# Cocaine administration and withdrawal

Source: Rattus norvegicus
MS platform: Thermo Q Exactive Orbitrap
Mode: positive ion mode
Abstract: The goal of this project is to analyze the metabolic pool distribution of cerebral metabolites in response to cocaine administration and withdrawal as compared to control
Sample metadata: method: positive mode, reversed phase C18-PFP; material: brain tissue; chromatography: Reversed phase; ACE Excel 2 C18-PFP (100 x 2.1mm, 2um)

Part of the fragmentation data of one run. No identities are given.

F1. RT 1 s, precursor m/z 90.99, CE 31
<peaks>
(72.20,152)
(73.11,1000)
</peaks>

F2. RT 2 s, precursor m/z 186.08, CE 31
<peaks>
(77.06,69)
(95.05,111)
(104.16,96)
(110.11,340)
(120.07,130)
(123.22,112)
(125.12,41)
(138.20,52)
(139.14,162)
(140.08,42)
(142.89,226)
(149.13,61)
(151.16,73)
(153.00,44)
(157.10,155)
(158.16,42)
(167.14,664)
(168.30,308)
(169.11,567)
(170.12,1000)
</peaks>

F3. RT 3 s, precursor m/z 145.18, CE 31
<peaks>
(85.13,1000)
(86.12,63)
(99.16,52)
(101.98,51)
(103.13,64)
(127.05,585)
</peaks>

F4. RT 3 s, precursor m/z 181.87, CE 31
<peaks>
(133.09,419)
(134.14,1000)
(135.10,362)
(136.09,55)
(163.10,131)
(163.94,373)
</peaks>

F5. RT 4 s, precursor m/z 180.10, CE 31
<peaks>
(105.06,47)
(132.31,76)
(133.13,541)
(134.15,650)
(135.09,176)
(151.05,124)
(152.15,54)
(161.08,115)
(162.00,396)
(163.08,1000)
</peaks>

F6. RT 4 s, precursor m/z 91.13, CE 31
<peaks>
(72.22,57)
(73.18,1000)
</peaks>

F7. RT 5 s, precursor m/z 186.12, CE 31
<peaks>
(77.06,67)
(95.07,89)
(104.11,107)
(110.09,313)
(111.22,47)
(120.04,124)
(123.16,113)
(139.11,135)
(141.04,49)
(142.90,180)
(149.15,58)
(151.17,82)
(157.07,136)
(158.10,59)
(167.12,622)
(168.24,269)
(169.05,564)
(170.03,1000)
</peaks>

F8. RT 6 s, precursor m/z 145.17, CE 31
<peaks>
(85.10,1000)
(86.20,63)
(99.10,49)
(101.98,50)
(103.20,72)
(126.24,43)
(127.09,560)
</peaks>

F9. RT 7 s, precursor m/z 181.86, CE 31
<peaks>
(133.18,526)
(134.11,1000)
(135.12,451)
(136.08,63)
(163.07,133)
(163.95,352)
</peaks>

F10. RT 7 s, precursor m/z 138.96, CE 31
<peaks>
(83.08,84)
(95.13,69)
(121.14,1000)
</peaks>

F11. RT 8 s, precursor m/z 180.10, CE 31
<peaks>
(132.17,52)
(133.11,488)
(134.11,556)
(135.14,169)
(137.09,44)
(150.93,120)
(152.04,43)
(161.18,164)
(161.99,331)
(163.09,1000)
</peaks>

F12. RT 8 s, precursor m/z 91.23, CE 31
<peaks>
(73.19,1000)
</peaks>

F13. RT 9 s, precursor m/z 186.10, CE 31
<peaks>
(77.16,71)
(95.03,91)
(104.13,96)
(110.10,341)
(111.14,50)
(120.08,107)
(123.12,118)
(138.26,43)
(139.10,163)
(142.50,43)
(143.10,143)
(149.11,55)
(151.19,90)
(157.06,152)
(158.16,53)
(167.11,680)
(168.23,282)
(169.11,654)
(170.02,1000)
</peaks>

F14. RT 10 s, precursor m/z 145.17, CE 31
<peaks>
(85.13,1000)
(86.13,67)
(99.07,46)
(101.97,59)
(103.08,56)
(127.06,581)
</peaks>

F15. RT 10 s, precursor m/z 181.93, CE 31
<peaks>
(133.10,463)
(134.14,1000)
(135.13,406)
(136.20,55)
(163.19,151)
(163.99,310)
(165.09,45)
</peaks>

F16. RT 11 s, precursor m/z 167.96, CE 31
<peaks>
(95.04,41)
(97.15,41)
(105.15,98)
(107.24,135)
(109.15,40)
(111.12,57)
(121.15,441)
(122.11,137)
(123.21,244)
(125.11,184)
(126.16,43)
(135.03,89)
(139.04,435)
(140.18,372)
(141.12,41)
(149.08,748)
(150.00,1000)
(151.14,467)
</peaks>

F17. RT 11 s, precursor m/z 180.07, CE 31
<peaks>
(105.11,54)
(132.11,56)
(133.10,449)
(134.14,588)
(135.18,148)
(151.15,156)
(152.08,84)
(161.29,208)
(162.07,375)
(163.08,1000)
</peaks>

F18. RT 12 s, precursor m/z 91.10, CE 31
<peaks>
(73.07,1000)
</peaks>

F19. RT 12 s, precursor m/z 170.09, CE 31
<peaks>
(89.18,48)
(107.20,70)
(109.18,99)
(123.12,210)
(124.06,168)
(125.11,67)
(127.12,52)
(141.11,996)
(142.16,316)
(151.07,1000)
(152.10,571)
(153.10,127)
</peaks>

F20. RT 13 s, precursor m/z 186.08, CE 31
<peaks>
(77.14,75)
(95.10,92)
(104.12,118)
(110.19,337)
(120.06,134)
(123.23,90)
(139.12,153)
(141.06,42)
(142.92,186)
(149.10,46)
(151.17,53)
(153.07,40)
(157.20,105)
(167.05,566)
(168.28,266)
(169.08,407)
(170.01,1000)
</peaks>

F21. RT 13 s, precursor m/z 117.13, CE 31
<peaks>
(58.21,42)
(59.13,471)
(70.11,1000)
(71.17,87)
(72.24,53)
(75.14,99)
(84.23,42)
(85.10,98)
(89.07,74)
(98.16,70)
(99.13,345)
(100.10,51)
</peaks>

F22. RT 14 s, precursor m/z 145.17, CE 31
<peaks>
(85.12,1000)
(86.17,65)
(99.11,50)
(102.00,51)
(103.12,66)
(127.07,583)
</peaks>

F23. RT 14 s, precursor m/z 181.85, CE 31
<peaks>
(133.18,520)
(134.13,1000)
(135.13,418)
(136.20,53)
(163.30,176)
(164.02,330)
</peaks>

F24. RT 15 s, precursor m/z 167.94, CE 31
<peaks>
(105.13,41)
(107.05,95)
(109.21,41)
(121.02,251)
(122.18,190)
(123.10,176)
(124.07,42)
(125.11,184)
(139.12,382)
(140.22,272)
(149.05,607)
(149.99,1000)
(151.16,407)
</peaks>

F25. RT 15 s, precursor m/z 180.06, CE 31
<peaks>
(123.02,42)
(133.03,495)
(134.14,524)
(135.11,151)
(147.01,41)
(151.07,118)
(152.14,81)
(161.15,180)
(162.02,417)
(163.08,1000)
</peaks>

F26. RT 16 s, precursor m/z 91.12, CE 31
<peaks>
(73.06,1000)
</peaks>

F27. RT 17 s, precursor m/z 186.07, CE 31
<peaks>
(77.07,65)
(95.15,81)
(104.05,87)
(110.12,303)
(111.11,44)
(120.10,126)
(123.12,112)
(138.16,43)
(139.11,160)
(142.48,41)
(143.12,138)
(151.19,65)
(153.10,40)
(157.12,148)
(167.08,569)
(168.20,237)
(169.06,550)
(169.99,1000)
</peaks>

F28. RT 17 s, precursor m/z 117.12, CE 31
<peaks>
(58.24,44)
(59.09,721)
(70.09,1000)
(71.09,88)
(72.19,61)
(75.05,106)
(84.09,40)
(85.15,133)
(88.08,42)
(89.14,57)
(98.26,87)
(99.16,355)
(100.13,55)
</peaks>

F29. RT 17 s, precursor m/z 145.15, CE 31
<peaks>
(85.12,1000)
(86.12,70)
(99.18,40)
(101.98,51)
(103.15,61)
(127.00,570)
</peaks>

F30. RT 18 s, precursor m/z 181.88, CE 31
<peaks>
(133.10,475)
(134.14,1000)
(135.11,425)
(136.17,67)
(163.21,185)
(163.97,333)
</peaks>

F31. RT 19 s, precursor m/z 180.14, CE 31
<peaks>
(132.37,64)
(133.10,429)
(134.12,589)
(135.11,176)
(150.89,91)
(152.11,65)
(161.18,101)
(162.02,325)
(163.12,1000)
</peaks>

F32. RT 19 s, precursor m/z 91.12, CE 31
<peaks>
(73.06,1000)
</peaks>

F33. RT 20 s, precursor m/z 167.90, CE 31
<peaks>
(81.16,57)
(95.12,46)
(97.14,47)
(105.06,117)
(107.09,112)
(109.18,72)
(111.16,91)
(121.18,537)
(122.17,155)
(123.19,275)
(124.09,41)
(125.16,178)
(126.20,76)
(131.13,46)
(134.99,105)
(139.10,423)
(140.11,232)
(149.05,817)
(149.98,1000)
(151.17,438)
</peaks>

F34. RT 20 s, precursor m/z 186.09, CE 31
<peaks>
(77.13,66)
(95.09,99)
(104.14,96)
(110.07,279)
(111.07,46)
(120.07,99)
(123.16,83)
(125.14,41)
(139.14,136)
(142.95,214)
(151.09,57)
(157.07,127)
(167.06,539)
(168.27,281)
(169.07,486)
(170.01,1000)
</peaks>

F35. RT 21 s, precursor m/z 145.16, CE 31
<peaks>
(85.13,1000)
(86.09,66)
(99.10,49)
(102.09,49)
(103.11,71)
(127.08,533)
</peaks>

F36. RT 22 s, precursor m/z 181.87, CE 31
<peaks>
(133.11,467)
(134.13,1000)
(135.10,446)
(136.18,63)
(162.25,42)
(163.24,170)
(163.98,388)
(165.09,40)
</peaks>

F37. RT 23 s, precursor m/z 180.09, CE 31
<peaks>
(105.12,52)
(132.08,66)
(133.11,502)
(134.13,547)
(135.13,154)
(151.02,126)
(152.07,64)
(161.17,178)
(162.02,369)
(163.08,1000)
</peaks>

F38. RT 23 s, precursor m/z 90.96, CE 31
<peaks>
(62.08,46)
(72.12,136)
(73.07,1000)
</peaks>

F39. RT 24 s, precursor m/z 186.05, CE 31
<peaks>
(77.12,77)
(95.03,96)
(104.04,99)
(110.11,283)
(111.11,43)
(120.11,130)
(123.13,76)
(125.14,41)
(139.08,149)
(142.94,186)
(149.11,58)
(151.20,78)
(157.07,126)
(167.06,549)
(168.24,249)
(169.08,425)
(170.07,1000)
</peaks>

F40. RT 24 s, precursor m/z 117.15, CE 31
<peaks>
(58.22,51)
(59.11,751)
(70.07,1000)
(71.25,91)
(72.18,47)
(75.15,125)
(84.10,52)
(85.15,153)
(88.11,52)
(89.16,88)
(97.95,70)
(99.09,419)
(100.12,51)
</peaks>

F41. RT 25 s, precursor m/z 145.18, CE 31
<peaks>
(85.10,1000)
(86.19,70)
(99.12,44)
(101.99,57)
(103.11,68)
(127.03,600)
</peaks>

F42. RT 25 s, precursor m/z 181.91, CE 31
<peaks>
(133.11,513)
(134.13,1000)
(135.12,392)
(136.13,87)
(162.02,44)
(163.20,182)
(164.00,436)
</peaks>

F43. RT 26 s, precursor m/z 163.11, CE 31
<peaks>
(89.06,271)
(101.20,63)
(105.10,49)
(107.06,1000)
(117.06,131)
(117.99,52)
(119.06,71)
(131.95,164)
(133.99,109)
(135.05,66)
(135.94,45)
(143.97,44)
(145.06,214)
(145.95,371)
(147.03,57)
</peaks>

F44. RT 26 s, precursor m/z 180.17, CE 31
<peaks>
(105.18,41)
(132.08,41)
(133.16,468)
(134.12,659)
(135.19,174)
(151.07,115)
(160.98,102)
(162.02,379)
(163.05,1000)
</peaks>

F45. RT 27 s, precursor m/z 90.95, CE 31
<peaks>
(72.31,111)
(73.17,1000)
</peaks>

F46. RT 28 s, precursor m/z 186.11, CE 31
<peaks>
(77.16,53)
(95.14,95)
(104.17,93)
(110.11,312)
(111.13,46)
(120.03,126)
(123.14,96)
(139.11,160)
(143.04,159)
(149.15,67)
(151.11,65)
(157.14,126)
(167.10,576)
(168.23,215)
(169.11,608)
(170.03,1000)
</peaks>

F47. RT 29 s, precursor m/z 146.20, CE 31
<peaks>
(72.13,501)
(75.12,246)
(85.13,60)
(112.17,125)
(129.10,1000)
</peaks>

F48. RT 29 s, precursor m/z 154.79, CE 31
<peaks>
(93.09,254)
(95.16,112)
(97.13,50)
(108.11,89)
(109.11,406)
(110.08,152)
(111.13,68)
(113.12,77)
(126.08,76)
(127.14,118)
(135.96,1000)
(137.07,878)
(145.67,91)
</peaks>

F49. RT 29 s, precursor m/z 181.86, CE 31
<peaks>
(133.15,436)
(134.13,1000)
(135.14,408)
(136.14,67)
(149.07,44)
(163.32,225)
(164.00,395)
</peaks>

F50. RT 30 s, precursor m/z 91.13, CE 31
<peaks>
(72.42,142)
(73.13,1000)
</peaks>

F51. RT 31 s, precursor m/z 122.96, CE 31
<peaks>
(57.16,160)
(67.17,96)
(77.06,43)
(79.00,691)
(81.09,1000)
(94.44,79)
(95.18,284)
(103.93,73)
(105.09,84)
(113.20,52)
(123.20,118)
</peaks>
